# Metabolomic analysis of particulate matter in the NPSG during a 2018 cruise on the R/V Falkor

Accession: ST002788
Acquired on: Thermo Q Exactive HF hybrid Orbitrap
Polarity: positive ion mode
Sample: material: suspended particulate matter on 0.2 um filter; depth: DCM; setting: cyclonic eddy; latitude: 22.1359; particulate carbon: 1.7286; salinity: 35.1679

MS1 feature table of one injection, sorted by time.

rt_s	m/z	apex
201	137.133	5.0e4
202	362.181	9.7e4
202	161.005	5.1e4
202	338.181	4.9e4
203	369.227	5.2e4
205	353.157	5.4e4
206	159.117	7.2e4
206	126.092	6.4e4
206	110.097	4.7e4
207	164.101	1.5e5
207	209.102	6.1e4
207	443.226	5.7e4
207	292.212	5.3e4
208	271.190	7.8e4
208	464.286	4.8e4
209	103.087	9.6e4
209	144.928	7.4e4
209	394.208	5.6e4
209	322.222	5.6e4
209	118.123	5.3e4
209	161.133	5.2e4
210	167.118	6.3e4
211	309.168	6.2e4
211	173.117	6.0e4
211	401.216	4.9e4
212	321.211	6.1e4
212	221.154	5.9e4
212	259.154	5.2e4
213	273.089	1.6e5
213	227.091	6.2e4
213	140.079	6.1e4
213	427.231	6.0e4
214	194.085	6.4e4
214	97.040	5.9e4
215	82.053	5.6e4
216	85.065	9.1e4
216	147.080	6.4e4
217	188.092	4.9e4
217	96.045	4.8e4
218	140.107	6.8e4
